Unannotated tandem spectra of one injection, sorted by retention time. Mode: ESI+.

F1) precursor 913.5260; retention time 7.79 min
MAJOR (over 50%):
913.5266
MINOR (up to 15%):
155.0705, 199.0992, 200.1057, 214.1225, 259.1201, 271.1554, 287.1529, 331.1767, 375.2065, 419.2365, 435.2317, 463.2542, 479.2578

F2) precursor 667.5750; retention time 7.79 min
MAJOR (over 50%):
115.0903
MODERATE (15 to 50%):
116.0742, 352.2938
MINOR (up to 15%):
70.0686, 97.0802, 116.0966, 133.1019, 141.0702, 149.1278, 236.2450, 333.2976, 351.3082, 353.2921, 369.3177

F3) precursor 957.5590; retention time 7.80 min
MAJOR (over 50%):
957.5526
MINOR (up to 15%):
155.0717, 200.1098, 214.1178, 243.1294, 258.1494, 271.1596, 287.1538, 288.1563, 331.1823, 419.2400, 463.2773, 507.2931, 523.2822

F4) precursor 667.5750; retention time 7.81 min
MAJOR (over 50%):
115.0904
MODERATE (15 to 50%):
352.2936
MINOR (up to 15%):
70.0686, 95.0911, 97.0794, 116.0753, 116.0927, 159.0795, 305.2973, 333.2982, 334.2974, 351.3116, 353.2851, 369.3178

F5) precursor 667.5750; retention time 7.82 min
MAJOR (over 50%):
115.0903
MODERATE (15 to 50%):
352.2943
MINOR (up to 15%):
70.0688, 97.0812, 97.1036, 116.0735, 133.1021, 159.0796, 237.2313, 306.2849, 333.3009, 351.3102, 353.3016, 369.3213

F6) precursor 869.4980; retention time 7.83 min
MAJOR (over 50%):
869.4930
MINOR (up to 15%):
155.0724, 170.0953, 171.0688, 184.1105, 199.0990, 200.1071, 243.1258, 271.1565, 287.1518, 331.1788, 347.1757, 419.2314, 435.2322

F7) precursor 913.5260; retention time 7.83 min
MAJOR (over 50%):
913.5244
MINOR (up to 15%):
156.0769, 184.1123, 199.0986, 200.1072, 230.1164, 243.1289, 271.1573, 287.1541, 303.1436, 375.2061, 435.2274, 463.2611, 479.2562

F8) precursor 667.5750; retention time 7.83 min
MAJOR (over 50%):
115.0906
MODERATE (15 to 50%):
352.2970
MINOR (up to 15%):
70.0686, 97.0783, 116.0743, 116.0951, 133.1014, 159.0804, 254.2533, 305.3001, 333.2982, 351.3093, 353.2961, 369.3171

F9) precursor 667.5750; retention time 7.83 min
MAJOR (over 50%):
115.0903
MODERATE (15 to 50%):
116.0743, 352.2929
MINOR (up to 15%):
70.0686, 97.0833, 97.1025, 116.0940, 116.1020, 133.1025, 333.2975, 334.2997, 351.3092, 353.2939, 369.3189

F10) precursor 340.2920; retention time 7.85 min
MAJOR (over 50%):
95.0882, 280.2709
MODERATE (15 to 50%):
79.0559, 81.0723, 83.0896, 91.0596, 109.1064, 142.1611, 147.1202, 154.1283, 258.8948, 281.2690, 298.2764, 299.2914

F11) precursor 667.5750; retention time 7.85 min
MAJOR (over 50%):
115.0905
MODERATE (15 to 50%):
352.2987
MINOR (up to 15%):
70.0696, 93.0745, 97.1043, 113.0764, 114.0615, 116.0736, 116.0927, 159.0814, 235.2246, 333.2962, 351.3090, 369.3167

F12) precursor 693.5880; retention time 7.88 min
MAJOR (over 50%):
115.0903
MODERATE (15 to 50%):
116.0750, 378.3091
MINOR (up to 15%):
70.0691, 95.0912, 97.0794, 116.0948, 133.1032, 159.0797, 332.3144, 359.3148, 377.3261, 379.3145, 395.3336

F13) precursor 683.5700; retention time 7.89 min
MAJOR (over 50%):
115.0904
MODERATE (15 to 50%):
116.0756
MINOR (up to 15%):
70.0682, 95.0887, 97.0793, 113.0760, 133.1015, 224.2469, 235.2069, 339.3083, 349.2954, 350.2784, 368.2877, 385.3152

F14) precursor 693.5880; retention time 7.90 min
MAJOR (over 50%):
115.0905
MODERATE (15 to 50%):
116.0739, 378.3105
MINOR (up to 15%):
70.0693, 95.0884, 97.0790, 117.0799, 159.0817, 263.2444, 331.3149, 359.3132, 377.3248, 379.3098, 395.3365

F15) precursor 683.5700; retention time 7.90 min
MAJOR (over 50%):
115.0902
MODERATE (15 to 50%):
116.0745
MINOR (up to 15%):
70.0687, 95.0893, 114.0599, 133.1020, 141.0701, 224.2441, 235.2104, 339.3056, 349.2970, 350.2770, 368.2860, 385.3157

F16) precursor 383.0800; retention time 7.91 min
MAJOR (over 50%):
88.0249, 116.0569
MINOR (up to 15%):
59.9937, 117.0578, 140.1469, 162.0320, 172.1193, 177.9786, 191.9990, 204.0952, 210.9610, 212.9631, 234.0421, 267.0195

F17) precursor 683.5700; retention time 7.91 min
MAJOR (over 50%):
115.0906
MODERATE (15 to 50%):
70.0679, 116.0737
MINOR (up to 15%):
95.0850, 97.0791, 133.1034, 141.0696, 235.2123, 322.2817, 339.3078, 349.2942, 350.2832, 368.2885, 385.3083

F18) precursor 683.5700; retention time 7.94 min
MAJOR (over 50%):
115.0907
MODERATE (15 to 50%):
70.0686, 116.0754
MINOR (up to 15%):
109.1056, 113.0741, 133.1010, 141.0669, 225.2357, 235.2136, 339.3094, 349.2940, 350.2866, 368.2902, 385.3042

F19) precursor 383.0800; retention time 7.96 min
MAJOR (over 50%):
88.0254, 116.0570
MINOR (up to 15%):
59.9930, 89.0286, 98.1002, 117.0571, 140.1465, 148.0278, 172.1183, 177.9799, 204.0925, 210.9596, 212.9568

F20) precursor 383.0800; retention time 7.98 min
MAJOR (over 50%):
88.0253, 116.0566
MODERATE (15 to 50%):
204.0907
MINOR (up to 15%):
59.9936, 89.0265, 98.0990, 117.0594, 118.0550, 140.1459, 148.0307, 172.1217, 177.9841, 210.9600, 212.9500

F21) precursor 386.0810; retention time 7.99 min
MAJOR (over 50%):
116.0566
MODERATE (15 to 50%):
88.0254, 90.0203
MINOR (up to 15%):
59.9927, 62.0459, 98.1016, 118.0515, 140.1470, 153.0729, 164.0364, 172.1229, 204.0923, 206.0929, 212.9527

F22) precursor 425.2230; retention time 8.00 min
MAJOR (over 50%):
116.0563
MODERATE (15 to 50%):
88.0256, 172.1177
MINOR (up to 15%):
59.9956, 89.0258, 117.0612, 118.0541, 140.1497, 148.0270, 173.1267, 207.0707, 210.9591, 281.1451, 365.1967

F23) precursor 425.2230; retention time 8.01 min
MAJOR (over 50%):
116.0574
MODERATE (15 to 50%):
88.0247, 172.1184, 281.1437, 365.1988
MINOR (up to 15%):
59.9936, 117.0610, 118.0526, 140.1457, 148.0181, 173.1230, 207.0655, 309.1376, 336.8474

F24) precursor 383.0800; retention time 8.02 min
MAJOR (over 50%):
116.0568
MODERATE (15 to 50%):
88.0265
MINOR (up to 15%):
59.9951, 89.0267, 133.1063, 140.1459, 148.0288, 162.0352, 172.1213, 190.0691, 204.0924, 210.9621, 212.9552, 327.0294

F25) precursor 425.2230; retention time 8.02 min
MAJOR (over 50%):
116.0562, 281.1437, 365.2012
MODERATE (15 to 50%):
88.0259, 139.0050, 172.1224, 207.0708, 425.2261
MINOR (up to 15%):
89.0283, 148.0302, 203.0303, 267.0110, 309.1355, 327.1388

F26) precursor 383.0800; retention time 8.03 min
MAJOR (over 50%):
88.0256, 116.0578
MODERATE (15 to 50%):
172.1208
MINOR (up to 15%):
59.9946, 94.0558, 109.1048, 140.1485, 148.0218, 173.1270, 176.9791, 204.0890, 210.9553, 212.9515, 234.0512

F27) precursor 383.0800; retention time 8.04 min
MAJOR (over 50%):
88.0254, 116.0571
MODERATE (15 to 50%):
59.9940, 148.0275, 172.1191
MINOR (up to 15%):
57.0756, 91.0579, 95.0858, 98.0697, 116.9821, 140.1516, 162.0424, 210.9556, 228.9668

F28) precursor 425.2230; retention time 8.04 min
MAJOR (over 50%):
116.0573, 207.0667, 281.1440, 365.1995
MODERATE (15 to 50%):
69.0018, 88.0263, 282.1470, 309.1403, 327.1474, 366.2100, 425.2245
MINOR (up to 15%):
90.0227, 172.1182, 370.1519

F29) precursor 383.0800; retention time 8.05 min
MAJOR (over 50%):
88.0249, 116.0572
MODERATE (15 to 50%):
172.1182
MINOR (up to 15%):
89.0219, 91.0532, 93.0730, 112.1188, 117.0573, 139.1146, 212.9535, 269.0167, 300.8554, 301.8560, 322.2971

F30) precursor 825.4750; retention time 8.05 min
MAJOR (over 50%):
825.4699
MODERATE (15 to 50%):
425.2242
MINOR (up to 15%):
111.0467, 155.0719, 156.0785, 199.0991, 200.1047, 259.1200, 281.1459, 287.1567, 365.2023, 375.2060, 391.2044, 426.2245

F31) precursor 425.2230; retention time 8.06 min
MAJOR (over 50%):
281.1393, 365.1971, 425.2232
MODERATE (15 to 50%):
172.1252, 207.0670
MINOR (up to 15%):
116.0561, 166.1656, 204.0901, 208.0747, 210.9619, 242.9703, 282.1449, 366.2027, 383.2112

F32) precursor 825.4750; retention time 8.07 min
MAJOR (over 50%):
825.4711
MODERATE (15 to 50%):
425.2252
MINOR (up to 15%):
155.0737, 186.0909, 199.1014, 200.1078, 215.0943, 243.1255, 271.1590, 287.1551, 365.2045, 375.2097, 391.2081, 759.6028

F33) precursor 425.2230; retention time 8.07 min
MAJOR (over 50%):
88.0245, 116.0566, 207.0694, 365.2009
MODERATE (15 to 50%):
172.1210, 255.9352, 281.1456, 366.2027, 425.2229
MINOR (up to 15%):
84.0844, 85.0694, 139.0046, 208.0715, 385.1797

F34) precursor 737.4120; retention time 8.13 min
MAJOR (over 50%):
737.4180
MODERATE (15 to 50%):
116.0742, 140.1116, 185.1338, 352.2921, 439.3641
MINOR (up to 15%):
111.0439, 156.0803, 199.1009, 203.1457, 287.1538, 353.2969, 421.3600, 440.3627

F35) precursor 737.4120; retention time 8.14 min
MAJOR (over 50%):
116.0746, 439.3627, 737.4150
MODERATE (15 to 50%):
140.1109, 185.1340, 203.1443, 352.2918
MINOR (up to 15%):
139.1289, 199.1004, 353.2961, 403.3428, 421.3551, 440.3665, 457.3680

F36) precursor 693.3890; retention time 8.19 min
MAJOR (over 50%):
693.3902
MINOR (up to 15%):
98.0404, 111.0448, 112.0533, 142.0647, 155.0732, 156.0675, 171.0679, 199.1028, 215.0902, 227.1292, 243.1289, 259.1205, 413.1991

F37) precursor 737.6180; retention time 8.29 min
MAJOR (over 50%):
140.1117, 185.1337, 352.2922, 439.3620
MODERATE (15 to 50%):
116.0746, 203.1439, 440.3679, 737.6227
MINOR (up to 15%):
70.0675, 229.1247, 353.2981, 403.3441, 421.3498, 457.3706

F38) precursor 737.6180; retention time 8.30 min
MAJOR (over 50%):
116.0736, 140.1105, 185.1339, 352.2933, 439.3631
MODERATE (15 to 50%):
203.1440, 421.3498, 440.3665, 737.6186
MINOR (up to 15%):
141.1159, 229.1267, 353.3028, 403.3416, 457.3722

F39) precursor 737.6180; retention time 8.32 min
MAJOR (over 50%):
116.0744, 140.1114, 185.1335, 352.2920, 439.3641
MODERATE (15 to 50%):
203.1460, 440.3659, 737.6134
MINOR (up to 15%):
141.1157, 186.1348, 229.1231, 353.2958, 421.3512, 457.3659

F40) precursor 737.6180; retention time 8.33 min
MAJOR (over 50%):
116.0743, 140.1116, 185.1349, 352.2939, 439.3611
MODERATE (15 to 50%):
203.1440, 440.3654, 737.6140
MINOR (up to 15%):
141.1169, 211.1147, 353.2919, 403.3373, 421.3501, 457.3726

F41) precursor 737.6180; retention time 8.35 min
MAJOR (over 50%):
116.0750, 140.1113, 185.1336, 352.2922, 439.3632
MODERATE (15 to 50%):
203.1451, 440.3694, 737.6252
MINOR (up to 15%):
141.1162, 186.1382, 229.1295, 353.2923, 403.3378, 421.3506

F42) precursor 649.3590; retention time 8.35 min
MAJOR (over 50%):
649.3624
MINOR (up to 15%):
111.0456, 112.0547, 127.0413, 142.0654, 156.0800, 186.0919, 199.1008, 215.0955, 270.2918, 413.1921, 428.2224, 453.2395, 545.3016

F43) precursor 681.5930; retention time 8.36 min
MAJOR (over 50%):
115.0906, 351.3079, 352.2933
MODERATE (15 to 50%):
116.0745, 333.2982, 353.2928
MINOR (up to 15%):
116.0940, 133.0981, 159.0799, 237.2242, 305.3021, 334.3004, 369.3194, 370.3257

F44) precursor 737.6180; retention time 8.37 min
MAJOR (over 50%):
116.0744, 140.1104, 185.1336, 352.2938, 439.3635
MODERATE (15 to 50%):
203.1438, 353.2950, 421.3534, 440.3668, 737.6207
MINOR (up to 15%):
70.0677, 139.1302, 141.1161, 457.3765

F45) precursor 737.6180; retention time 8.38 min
MAJOR (over 50%):
116.0752, 140.1124, 185.1339, 352.2945, 439.3641
MODERATE (15 to 50%):
203.1440, 440.3694, 737.6200
MINOR (up to 15%):
70.0689, 229.1231, 237.2307, 353.2950, 421.3553, 458.3732

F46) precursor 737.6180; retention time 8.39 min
MAJOR (over 50%):
116.0748, 140.1111, 185.1347, 352.2923, 439.3625
MODERATE (15 to 50%):
203.1454, 440.3678, 737.6172
MINOR (up to 15%):
141.1143, 186.1365, 229.1227, 353.2958, 403.3395, 457.3739

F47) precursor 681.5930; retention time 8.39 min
MAJOR (over 50%):
115.0907
MODERATE (15 to 50%):
116.0754, 352.2952
MINOR (up to 15%):
70.0690, 97.0797, 116.0946, 133.1032, 237.2288, 305.3022, 333.2985, 351.3081, 353.2961, 369.3219

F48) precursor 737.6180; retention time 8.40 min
MAJOR (over 50%):
116.0750, 140.1128, 185.1346, 352.2934, 439.3627
MODERATE (15 to 50%):
203.1460, 440.3655, 737.6158
MINOR (up to 15%):
167.1219, 168.1016, 229.1250, 353.2929, 421.3496, 457.3616

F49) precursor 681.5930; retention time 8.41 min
MAJOR (over 50%):
115.0908, 352.2930
MODERATE (15 to 50%):
116.0756, 333.2970, 351.3076, 369.3192
MINOR (up to 15%):
159.0812, 237.2271, 305.3032, 306.2929, 309.2963, 334.2985, 353.2965, 370.3134

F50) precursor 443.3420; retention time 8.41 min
MAJOR (over 50%):
443.3437
MODERATE (15 to 50%):
138.0720
MINOR (up to 15%):
81.0474, 93.0746, 95.0696, 95.0872, 147.0717, 156.0801, 159.0759, 166.1316, 183.1186, 230.2543, 249.1756, 319.3095

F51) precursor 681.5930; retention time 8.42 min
MAJOR (over 50%):
115.0905
MODERATE (15 to 50%):
116.0751, 352.2954
MINOR (up to 15%):
70.0684, 97.0787, 116.0955, 133.1015, 159.0814, 305.3029, 333.2977, 351.3086, 353.2953, 369.3199

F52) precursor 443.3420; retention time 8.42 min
MAJOR (over 50%):
443.3441
MODERATE (15 to 50%):
138.0698
MINOR (up to 15%):
81.0472, 93.0701, 95.0629, 185.0972, 217.1416, 249.1860, 283.0593, 347.8242

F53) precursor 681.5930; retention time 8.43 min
MAJOR (over 50%):
115.0906, 352.2929
MODERATE (15 to 50%):
116.0755, 333.2968, 351.3070
MINOR (up to 15%):
159.0805, 237.2282, 305.2996, 306.2878, 309.2985, 334.2978, 353.2955, 369.3186, 370.3157

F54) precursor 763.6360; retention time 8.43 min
MAJOR (over 50%):
140.1113, 185.1343, 465.3780
MODERATE (15 to 50%):
116.0750, 203.1447, 378.3101, 466.3851, 763.6357
MINOR (up to 15%):
109.1074, 186.1378, 229.1245, 379.3121, 447.3656, 483.3892

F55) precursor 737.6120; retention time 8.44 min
MAJOR (over 50%):
116.0742, 140.1122, 185.1329, 352.2966, 439.3609
MODERATE (15 to 50%):
203.1441, 737.6142
MINOR (up to 15%):
141.1140, 142.1257, 167.1213, 353.2958, 421.3660, 440.3617, 457.3763

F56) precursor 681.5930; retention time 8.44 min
MAJOR (over 50%):
115.0907
MODERATE (15 to 50%):
116.0751, 352.2948
MINOR (up to 15%):
70.0682, 97.0797, 116.0954, 133.1019, 237.2271, 305.3022, 333.2988, 351.3087, 353.2949, 369.3209

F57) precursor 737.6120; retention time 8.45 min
MAJOR (over 50%):
116.0747, 140.1122, 185.1332, 352.2923, 439.3647
MODERATE (15 to 50%):
203.1477, 352.2704, 421.3539, 440.3671, 457.3686, 737.6120
MINOR (up to 15%):
186.1347, 211.1185, 353.2935

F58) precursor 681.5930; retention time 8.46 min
MAJOR (over 50%):
115.0905
MODERATE (15 to 50%):
116.0748, 352.2946
MINOR (up to 15%):
70.0683, 97.0795, 116.0935, 133.1024, 159.0804, 305.3016, 333.2976, 334.2982, 351.3075, 353.2972, 369.3200

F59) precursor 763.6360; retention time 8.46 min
MAJOR (over 50%):
116.0741, 140.1113, 185.1339, 465.3779
MODERATE (15 to 50%):
203.1452, 378.3076, 466.3806, 483.3898, 763.6379
MINOR (up to 15%):
95.0893, 186.1387, 229.1250, 379.3125, 447.3686

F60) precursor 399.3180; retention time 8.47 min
MAJOR (over 50%):
399.3188
MINOR (up to 15%):
67.0558, 83.0922, 118.0446, 121.1034, 128.0360, 142.1327, 147.0857, 184.0731, 184.0840, 202.0183, 319.8649, 332.2230, 381.7321

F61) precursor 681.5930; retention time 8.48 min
MAJOR (over 50%):
115.0907, 352.2946
MODERATE (15 to 50%):
333.2968, 351.3063
MINOR (up to 15%):
116.0746, 116.0930, 133.1032, 159.0814, 237.2256, 254.2530, 305.3039, 334.3029, 353.2983, 369.3168

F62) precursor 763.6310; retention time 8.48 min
MAJOR (over 50%):
116.0743, 140.1118, 185.1344, 465.3759
MODERATE (15 to 50%):
203.1446, 378.3069, 466.3828, 763.6385
MINOR (up to 15%):
229.1251, 263.2358, 379.3092, 429.3534, 447.3691, 483.3931

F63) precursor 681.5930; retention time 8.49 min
MAJOR (over 50%):
115.0906
MODERATE (15 to 50%):
116.0744, 352.2950
MINOR (up to 15%):
70.0687, 97.0785, 116.0952, 237.2298, 298.3149, 305.3015, 333.2970, 351.3080, 353.2966, 369.3198

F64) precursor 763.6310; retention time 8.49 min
MAJOR (over 50%):
140.1117, 185.1333, 465.3790
MODERATE (15 to 50%):
116.0738, 203.1439, 378.3074, 447.3629, 466.3782
MINOR (up to 15%):
109.1025, 186.1367, 229.1254, 379.3139, 483.3828, 484.3841

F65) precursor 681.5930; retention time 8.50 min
MAJOR (over 50%):
115.0910, 352.2925
MODERATE (15 to 50%):
116.0747, 333.2961, 351.3081, 353.2939
MINOR (up to 15%):
116.0939, 135.1196, 236.2421, 237.2263, 298.3173, 305.3037, 306.2866, 369.3183

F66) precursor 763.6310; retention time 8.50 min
MAJOR (over 50%):
116.0749, 140.1115, 185.1340, 378.3098, 465.3799
MODERATE (15 to 50%):
203.1460, 466.3845, 467.3810, 763.6373
MINOR (up to 15%):
70.0682, 114.0569, 133.1040, 167.1245, 447.3600

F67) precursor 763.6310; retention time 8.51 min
MAJOR (over 50%):
116.0747, 140.1103, 185.1352, 378.3099, 465.3780
MODERATE (15 to 50%):
203.1435, 466.3864, 763.6292
MINOR (up to 15%):
95.0878, 141.1124, 186.1281, 211.1122, 429.3497, 447.3622

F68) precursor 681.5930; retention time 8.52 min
MAJOR (over 50%):
115.0911, 352.2933
MODERATE (15 to 50%):
116.0741, 298.3151, 333.2942, 351.3060, 353.2957
MINOR (up to 15%):
116.0940, 121.1048, 237.2277, 299.3236, 305.2990, 306.2876, 369.3157

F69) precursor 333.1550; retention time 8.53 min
MAJOR (over 50%):
108.0491
MINOR (up to 15%):
71.0892, 81.0729, 95.0887, 109.1062, 129.0708, 137.1394, 162.0790, 165.0724, 174.0763, 263.2603, 269.1444, 276.9155, 289.0970

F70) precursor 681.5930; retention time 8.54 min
MAJOR (over 50%):
115.0904, 298.3148, 352.2931
MODERATE (15 to 50%):
116.0742, 299.3193, 333.2979, 351.3085
MINOR (up to 15%):
116.0936, 138.0958, 237.2253, 305.2989, 334.2990, 353.3088, 369.3185

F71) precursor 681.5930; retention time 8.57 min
MAJOR (over 50%):
115.0900
MODERATE (15 to 50%):
298.3179, 352.2952
MINOR (up to 15%):
70.0681, 113.0715, 116.0737, 116.0933, 121.1082, 299.3212, 306.3008, 333.2962, 334.3011, 351.3139, 353.2912

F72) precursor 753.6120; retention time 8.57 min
MAJOR (over 50%):
116.0747, 140.1123, 185.1338, 455.3584, 753.6130
MODERATE (15 to 50%):
203.1439, 229.1243, 350.2766, 368.2890, 473.3684
MINOR (up to 15%):
114.0595, 439.3613, 456.3609, 474.3712

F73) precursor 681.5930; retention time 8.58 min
MAJOR (over 50%):
115.0902
MODERATE (15 to 50%):
298.3181, 352.2890
MINOR (up to 15%):
70.0682, 116.0756, 116.0946, 237.2271, 299.3216, 305.3016, 309.2957, 333.3017, 334.3077, 351.3089, 370.3008

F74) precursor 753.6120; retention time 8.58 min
MAJOR (over 50%):
116.0749, 140.1111, 185.1348, 455.3593, 753.6167
MODERATE (15 to 50%):
203.1446, 350.2730, 368.2906, 437.3466, 456.3647, 473.3633
MINOR (up to 15%):
141.1153, 229.1195, 473.3972

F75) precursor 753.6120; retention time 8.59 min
MAJOR (over 50%):
116.0746, 140.1117, 185.1339, 203.1457, 455.3571, 753.6089
MODERATE (15 to 50%):
229.1249, 350.2750, 368.2894, 456.3641, 473.3674
MINOR (up to 15%):
70.0671, 141.1152, 437.3492

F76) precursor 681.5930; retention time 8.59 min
MAJOR (over 50%):
115.0899
MODERATE (15 to 50%):
116.0757, 298.3187, 351.3085, 352.2924
MINOR (up to 15%):
70.0679, 116.0884, 159.0843, 237.2167, 299.3276, 333.2975, 334.3018, 353.2990, 369.3242

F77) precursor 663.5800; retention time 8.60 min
MAJOR (over 50%):
115.0902
MODERATE (15 to 50%):
116.0739
MINOR (up to 15%):
70.0686, 95.0876, 97.0766, 114.0596, 117.0828, 133.1045, 157.1008, 331.2847, 349.2962, 350.2650, 350.2817, 350.2949

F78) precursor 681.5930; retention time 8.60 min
MAJOR (over 50%):
115.0905
MODERATE (15 to 50%):
116.0748, 298.3178, 352.2939
MINOR (up to 15%):
70.0682, 97.0795, 116.0922, 133.1028, 135.1195, 299.3184, 306.2852, 333.3047, 351.3127, 353.2901

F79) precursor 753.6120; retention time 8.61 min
MAJOR (over 50%):
116.0743, 140.1107, 185.1334, 203.1447, 455.3600, 753.6101
MODERATE (15 to 50%):
139.1301, 211.1096, 229.1254, 350.2770, 368.2875, 437.3491, 456.3674, 473.3698

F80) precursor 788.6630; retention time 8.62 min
MAJOR (over 50%):
770.6564
MODERATE (15 to 50%):
137.1109, 488.3954, 771.6583
MINOR (up to 15%):
308.2997, 352.2921, 353.2964, 444.3997, 448.3603, 489.3983, 506.4068, 730.6179, 772.6671, 788.6663

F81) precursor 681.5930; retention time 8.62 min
MAJOR (over 50%):
115.0908
MODERATE (15 to 50%):
70.0715, 116.0743, 298.3181, 351.3076, 352.2921
MINOR (up to 15%):
93.0713, 97.0784, 237.2353, 299.3188, 305.3089, 333.2932, 353.2957, 369.3200

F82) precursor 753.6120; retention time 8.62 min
MAJOR (over 50%):
116.0737, 140.1123, 185.1336, 203.1451, 455.3595, 753.6174
MODERATE (15 to 50%):
350.2765, 437.3493, 456.3588, 473.3617, 735.6024
MINOR (up to 15%):
95.0883, 368.2863, 369.2840

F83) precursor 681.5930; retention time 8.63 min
MAJOR (over 50%):
115.0907
MODERATE (15 to 50%):
298.3177, 352.2906
MINOR (up to 15%):
81.0741, 107.0810, 116.0772, 133.1016, 299.3196, 305.3031, 333.2936, 334.2943, 351.3111, 353.2936, 369.3204

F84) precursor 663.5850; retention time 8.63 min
MAJOR (over 50%):
115.0913
MODERATE (15 to 50%):
70.0630, 116.0769, 116.0932, 349.2974, 350.2706
MINOR (up to 15%):
70.0700, 81.0726, 95.0878, 133.0992, 235.1927, 303.2841, 311.2821, 367.3061

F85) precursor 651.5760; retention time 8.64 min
MAJOR (over 50%):
115.0903
MODERATE (15 to 50%):
116.0751
MINOR (up to 15%):
70.0686, 97.0797, 116.0933, 121.1040, 135.1206, 141.0694, 305.2997, 306.2969, 333.2984, 351.3068, 352.2940, 369.3181

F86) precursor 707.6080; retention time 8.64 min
MAJOR (over 50%):
115.0902
MODERATE (15 to 50%):
116.0744, 377.3245, 378.3068
MINOR (up to 15%):
70.0688, 81.0713, 95.0878, 109.1065, 332.3074, 359.3128, 360.3173, 395.3362, 515.2747, 707.6070

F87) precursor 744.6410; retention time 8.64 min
MAJOR (over 50%):
462.3789, 744.6390
MODERATE (15 to 50%):
111.0954, 463.3812
MINOR (up to 15%):
112.0977, 116.0748, 163.1322, 226.1621, 308.3040, 352.2944, 418.3898, 419.3870, 480.3947, 700.6451

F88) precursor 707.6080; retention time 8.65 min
MAJOR (over 50%):
115.0906
MODERATE (15 to 50%):
116.0760, 378.3113
MINOR (up to 15%):
70.0679, 95.0895, 97.0789, 109.1041, 113.0767, 116.0955, 263.2454, 359.3148, 377.3214, 379.3166, 395.3335

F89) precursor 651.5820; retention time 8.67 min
MAJOR (over 50%):
115.0904
MODERATE (15 to 50%):
352.2971
MINOR (up to 15%):
70.0684, 97.0784, 97.1029, 116.0745, 116.0947, 133.1006, 237.2276, 305.3015, 333.2973, 351.3070, 353.2990, 369.3190

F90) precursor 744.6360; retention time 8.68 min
MAJOR (over 50%):
462.3791, 744.6400
MODERATE (15 to 50%):
111.0962, 463.3849
MINOR (up to 15%):
181.1385, 226.1604, 237.2296, 308.3034, 352.2898, 418.3853, 419.3807, 464.3803, 480.3907, 700.6555

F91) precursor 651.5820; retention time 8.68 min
MAJOR (over 50%):
115.0908, 352.2944
MODERATE (15 to 50%):
333.2972, 351.3078, 369.3165
MINOR (up to 15%):
116.0761, 135.1210, 237.2269, 305.3027, 306.2867, 334.2952, 353.2948, 370.3019, 397.3445

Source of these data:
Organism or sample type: Burkholderia glumae
Acquired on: Xevo G2 Q-Tof
Preparation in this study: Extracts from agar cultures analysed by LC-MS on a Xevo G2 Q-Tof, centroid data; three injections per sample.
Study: Cocultivos B. velezensis contra patogenos B. glumae, G. graminis y R. solani
